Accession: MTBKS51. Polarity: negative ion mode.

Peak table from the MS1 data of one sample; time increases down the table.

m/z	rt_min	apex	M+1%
195.812	12.57	1.3e1	-
134.896	12.57	3.6e1	-
311.170	12.58	4.5e1	-
114.937	12.58	1.7e1	-
123.906	12.58	4.1e0	-
168.838	12.59	1.4e1	-
164.831	12.59	5.1e0	-
136.894	12.60	1.7e1	-
172.831	12.60	1.3e1	-
129.927	12.60	5.1e0	-
199.850	12.61	2.5e1	-
174.875	12.61	1.1e1	-
272.785	12.61	1.0e1	-
125.876	12.62	2.6e1	-
160.844	12.62	1.0e1	-
199.807	12.62	6.1e0	-
162.841	12.63	1.5e1	-
125.930	12.63	2.6e1	-
208.823	12.63	1.0e1	-
128.928	12.64	8.1e0	-
118.931	12.65	1.3e1	-
190.841	12.65	3.6e0	-
117.928	12.66	3.9e1	-
485.291	12.66	2.9e1	-
127.869	12.66	1.0e1	-
161.858	12.67	1.1e1	-
171.867	12.67	8.5e0	-
118.896	12.67	5.1e0	-
197.813	12.68	1.1e1	-
102.947	12.68	2.7e1	-
325.191	12.68	1.4e1	-
142.940	12.68	8.0e0	-
141.933	12.68	5.1e0	-
137.010	12.69	2.6e1	-
113.925	12.69	4.1e0	-
165.899	12.69	4.1e0	-
308.766	12.70	7.1e0	-
167.869	12.71	3.0e0	-
103.917	12.72	1.1e1	-
689.602	12.72	5.1e0	-
144.926	12.73	1.5e1	-
118.992	12.73	7.1e0	-
141.871	12.74	7.1e0	-
172.866	12.74	1.4e1	-
165.862	12.74	7.1e0	-
199.853	12.75	2.5e1	-
245.784	12.75	4.1e0	-
405.274	12.77	2.1e1	-
127.874	12.77	1.2e1	-
187.845	12.77	8.1e0	-
127.931	12.77	5.2e0	-
191.863	12.77	3.0e0	-
216.860	12.78	1.5e1	-
160.847	12.78	1.3e1	-
120.903	12.79	5.1e0	-
144.923	12.79	1.6e1	-
118.923	12.79	1.5e1	-
183.012	12.79	1.1e1	-
113.930	12.79	9.1e0	-
265.151	12.79	8.1e0	-
118.019	12.79	3.0e0	-
168.839	12.81	1.0e1	-
792.467	12.81	8.1e0	-
134.987	12.81	8.1e0	-
200.854	12.82	1.5e1	-
141.878	12.82	6.3e0	-
518.972	12.82	5.1e0	-
309.180	12.83	2.1e1	-
134.896	12.84	4.2e1	-
311.171	12.84	3.6e1	-
173.871	12.84	9.0e0	-
114.932	12.85	1.6e1	-
311.174	12.86	4.2e1	-
119.922	12.86	5.1e0	-
1231.230	12.86	3.0e0	-
753.421	12.87	1.7e1	-
112.989	12.87	8.5e0	-
145.938	12.87	6.4e0	-
175.870	12.87	6.1e0	-
113.928	12.88	9.1e0	-
159.873	12.88	6.1e0	-
117.926	12.89	4.3e1	-
136.895	12.89	1.9e1	-
791.449	12.89	7.1e0	-
114.935	12.90	1.6e1	-
125.926	12.90	2.5e1	-
283.781	12.90	4.1e0	-
174.871	12.91	2.3e1	-
272.786	12.91	1.7e1	-
263.167	12.91	1.6e1	-
210.819	12.91	6.1e0	-
181.863	12.91	3.0e0	-
137.008	12.92	2.6e1	-
162.836	12.92	1.4e1	-
104.929	12.92	6.1e0	-
229.800	12.92	4.1e0	-
145.927	12.94	1.0e1	-
161.873	12.95	5.1e0	-
117.926	12.95	4.5e1	-
186.886	12.95	2.3e0	-
157.932	12.96	4.1e0	-
170.835	12.97	2.0e1	-
101.934	12.97	1.5e1	-
173.867	12.97	1.3e1	-
188.858	12.98	6.1e0	-
127.936	12.98	3.0e0	-
134.893	13.00	3.5e1	-
325.186	13.00	8.2e0	-
486.291	13.01	2.0e1	-
263.170	13.01	1.7e1	-
406.273	13.01	7.1e0	-
199.798	13.01	5.1e0	-
901.452	13.01	3.0e0	-
114.935	13.01	2.0e1	-
127.868	13.01	9.6e0	-
197.859	13.01	7.9e0	-
264.170	13.01	5.1e0	-
160.847	13.02	1.3e1	-
311.172	13.03	3.2e1	-
810.516	13.05	4.1e0	-
405.271	13.06	2.7e1	-
136.894	13.07	1.8e1	-
299.265	13.07	6.9e0	-
637.113	13.07	5.1e0	-
101.938	13.08	9.1e0	-
162.841	13.09	9.3e0	-
809.469	13.09	7.1e0	-
114.936	13.10	1.8e1	-
159.865	13.10	5.3e0	-
144.928	13.11	1.7e1	-
145.937	13.11	5.5e0	-
126.941	13.11	4.1e0	-
152.896	13.12	3.0e0	-
174.865	13.12	1.7e1	-
188.863	13.12	6.9e0	-
692.549	13.12	6.5e0	-
104.933	13.12	4.1e0	-
160.844	13.13	8.1e0	-
206.971	13.13	6.1e0	-
118.934	13.14	9.1e0	-
144.924	13.15	2.1e1	-
128.932	13.16	9.1e0	-
401.805	13.16	4.3e0	-
293.175	13.17	1.1e1	-
135.894	13.17	7.1e0	-
146.937	13.17	1.6e1	-
101.928	13.18	1.1e1	-
163.871	13.18	7.1e0	-
610.679	13.18	4.1e0	-
118.996	13.19	5.2e0	-
210.819	13.20	5.1e0	-
134.895	13.21	3.8e1	-
118.925	13.21	2.1e1	-
114.938	13.21	2.0e1	-
137.010	13.22	2.3e1	-
287.783	13.22	4.0e0	-
246.804	13.22	3.0e0	-
325.190	13.23	1.4e1	-
270.868	13.23	6.3e0	-
190.926	13.23	6.1e0	-
112.987	13.24	1.3e1	-
113.933	13.24	1.1e1	-
187.849	13.24	8.1e0	-
103.917	13.24	6.1e0	-
217.855	13.25	8.1e0	-
793.442	13.25	5.1e0	-
114.935	13.26	2.0e1	-
174.868	13.26	1.9e1	-
142.945	13.26	7.1e0	-
344.866	13.26	6.5e0	-
263.171	13.27	2.1e1	-
136.888	13.27	1.7e1	-
125.869	13.27	9.5e0	-
128.931	13.27	8.1e0	-
113.927	13.28	1.2e1	-
174.826	13.28	6.1e0	-
200.852	13.30	1.8e1	-
847.484	13.30	1.0e1	-
343.711	13.30	6.0e0	-
145.932	13.30	5.1e0	-
141.924	13.31	5.1e0	-
103.921	13.31	4.3e0	-
136.894	13.32	1.9e1	-
172.832	13.32	1.4e1	-
135.901	13.32	5.1e0	-
1102.292	13.32	4.1e0	-
112.986	13.33	1.2e1	-
941.417	13.33	4.1e0	-
125.928	13.34	2.5e1	-
311.164	13.34	1.8e1	-
265.161	13.34	6.9e0	-
159.871	13.34	4.9e0	-
127.871	13.35	1.3e1	-
195.804	13.35	5.1e0	-
860.472	13.35	3.1e0	-
160.847	13.36	9.1e0	-
127.903	13.36	3.0e0	-
101.930	13.37	1.9e1	-
125.874	13.37	1.0e1	-
187.848	13.39	5.7e0	-
127.938	13.39	3.0e0	-
311.171	13.39	1.8e1	-
406.291	13.39	8.1e0	-
265.151	13.40	9.1e0	-
178.864	13.40	7.1e0	-
136.888	13.41	2.3e1	-
168.840	13.41	1.5e1	-
102.945	13.42	2.0e1	-
390.701	13.42	4.2e0	-
172.870	13.43	1.9e1	-
126.933	13.43	8.4e0	-
160.846	13.43	7.1e0	-
202.931	13.43	5.1e0	-
103.916	13.44	6.1e0	-
128.926	13.45	9.1e0	-
123.903	13.45	8.1e0	-
791.449	13.45	7.1e0	-
370.774	13.45	7.1e0	-
1054.228	13.46	3.0e0	-
171.874	13.47	5.1e0	-
848.404	13.47	4.1e0	-
200.857	13.48	2.0e1	-
189.864	13.48	7.3e0	-
101.935	13.49	1.4e1	-
293.181	13.49	9.9e0	-
188.864	13.49	8.1e0	-
713.201	13.49	8.1e0	-
137.009	13.50	2.3e1	-
840.503	13.50	6.1e0	-
157.870	13.50	5.1e0	-
172.836	13.50	1.8e1	-
117.930	13.51	4.1e1	-
125.877	13.51	8.5e0	-
129.936	13.51	5.1e0	-
325.190	13.52	1.7e1	-
201.850	13.52	1.1e1	-
344.864	13.53	1.0e1	-
691.412	13.53	3.0e0	-
265.148	13.54	7.8e0	-
170.835	13.55	2.1e1	-
197.857	13.55	8.1e0	-
176.856	13.55	7.3e0	-
155.867	13.55	7.1e0	-
840.476	13.55	6.0e0	-
928.502	13.56	1.8e1	-
127.871	13.56	7.4e0	-
169.871	13.56	6.2e0	-
138.891	13.56	6.1e0	-
165.873	13.56	4.1e0	-
168.834	13.56	1.0e1	-
187.855	13.56	7.1e0	-
118.898	13.57	8.8e0	-
112.987	13.58	1.3e1	-
144.927	13.59	1.9e1	-
174.824	13.59	9.1e0	-
290.784	13.59	5.4e0	-
207.842	13.60	6.9e0	-
241.802	13.60	6.9e0	-
929.494	13.60	6.1e0	-
199.850	13.61	3.0e1	-
137.008	13.61	2.0e1	-
172.868	13.61	1.9e1	-
125.879	13.61	1.2e1	-
102.930	13.61	1.2e1	-
738.417	13.61	2.8e1	-
114.938	13.61	2.6e1	-
191.848	13.61	4.1e0	-
405.269	13.62	2.5e1	-
486.292	13.62	2.1e1	-
325.188	13.63	1.3e1	-
197.817	13.63	7.5e0	-
881.480	13.64	1.1e1	-
310.747	13.64	5.1e0	-
272.799	13.65	1.6e1	-
691.422	13.65	1.4e1	-
178.981	13.65	7.1e0	-
101.934	13.66	1.7e1	-
118.928	13.66	1.2e1	-
180.862	13.66	7.6e0	-
465.310	13.66	7.1e0	-
144.921	13.67	2.0e1	-
123.904	13.67	8.6e0	-
146.945	13.67	7.8e0	-
134.986	13.67	7.1e0	-
476.184	13.67	6.1e0	-
187.852	13.68	1.3e1	-
713.181	13.69	9.1e0	-
178.871	13.69	4.1e0	-
136.893	13.70	2.0e1	-
125.928	13.71	3.3e1	-
190.854	13.71	5.1e0	-
270.868	13.72	1.0e1	-
293.173	13.73	8.1e0	-
929.527	13.74	7.1e0	-
206.974	13.74	6.1e0	-
136.898	13.75	2.0e1	-
837.514	13.75	8.9e0	-
128.934	13.75	8.1e0	-
729.556	13.75	4.1e0	-
738.422	13.76	2.8e1	-
822.490	13.76	5.1e0	-
542.723	13.76	4.1e0	-
927.500	13.77	2.4e1	-
118.901	13.78	1.2e1	-
136.889	13.78	2.9e1	-
168.836	13.78	1.5e1	-
421.222	13.79	5.6e0	-
178.871	13.79	4.7e0	-
125.926	13.81	2.1e1	-
883.488	13.81	6.8e0	-
125.875	13.81	6.3e0	-
101.931	13.82	1.9e1	-
293.187	13.82	1.3e1	-
184.861	13.82	9.2e0	-
727.389	13.82	6.1e0	-
210.822	13.82	5.1e0	-
117.928	13.83	4.3e1	-
137.007	13.83	2.3e1	-
691.521	13.83	2.2e1	-
199.858	13.83	3.4e1	-
153.872	13.83	7.1e0	-
183.856	13.83	5.7e0	-
144.928	13.84	2.1e1	-
200.856	13.85	2.2e1	-
144.922	13.86	2.3e1	-
128.931	13.86	9.1e0	-
102.949	13.87	2.0e1	-
339.210	13.88	6.1e0	-
127.872	13.89	9.1e0	-
170.837	13.90	2.2e1	-
197.857	13.90	9.1e0	-
112.987	13.91	1.4e1	-
208.822	13.92	1.0e1	-
183.019	13.92	7.6e0	-
344.862	13.94	9.7e0	-
925.242	13.94	7.5e0	-
270.872	13.94	9.4e0	-
692.548	13.94	9.0e0	-
162.839	13.94	8.1e0	-
199.853	13.95	3.3e1	-
118.923	13.97	1.4e1	-
168.839	13.97	1.2e1	-
274.785	13.98	1.1e1	-
421.235	13.98	1.1e1	-
370.792	13.99	1.0e1	-
851.524	13.99	5.1e0	-
200.856	14.00	2.7e1	-
157.934	14.00	4.1e0	-
984.548	14.00	1.0e1	-
112.986	14.01	1.3e1	-
208.824	14.02	1.3e1	-
293.180	14.03	1.2e1	-
738.394	14.03	1.1e1	-
135.898	14.03	1.1e1	-
691.552	14.05	1.3e1	-
120.902	14.05	6.1e0	-
136.890	14.05	2.8e1	-
925.245	14.05	7.1e0	-
187.845	14.06	4.9e0	-
737.417	14.07	2.2e1	-
125.873	14.08	6.1e0	-
939.532	14.10	1.5e1	-
128.929	14.10	1.0e1	-
983.576	14.10	1.8e1	-
824.489	14.11	1.5e1	-
112.989	14.11	1.4e1	-
793.483	14.12	4.4e1	-
199.851	14.12	3.3e1	-
968.551	14.14	1.1e1	-
813.460	14.14	9.1e0	-
197.855	14.14	6.9e0	-
144.925	14.15	3.0e1	-
102.935	14.15	1.3e1	-
199.853	14.16	3.4e1	-
325.194	14.16	3.1e1	-
176.862	14.16	1.4e1	-
114.936	14.16	2.6e1	-
274.792	14.17	9.1e0	-
118.900	14.17	9.0e0	-
118.929	14.18	1.8e1	-
370.788	14.18	7.6e0	-
692.555	14.19	1.0e1	-
216.862	14.20	1.5e1	-
170.837	14.21	1.8e1	-
127.937	14.21	5.1e0	-
168.832	14.21	8.1e0	-
300.875	14.21	7.1e0	-
877.434	14.21	7.1e0	-
158.936	14.21	6.1e0	-
486.290	14.22	1.9e1	-
778.492	14.23	2.4e1	41
325.188	14.24	3.5e1	-
983.573	14.24	3.1e1	46
272.792	14.24	1.5e1	-
123.902	14.24	1.0e1	-
795.455	14.25	7.6e0	-
823.486	14.26	4.3e1	54
692.545	14.26	1.3e1	-
200.860	14.27	3.6e1	-
263.161	14.27	8.8e0	-
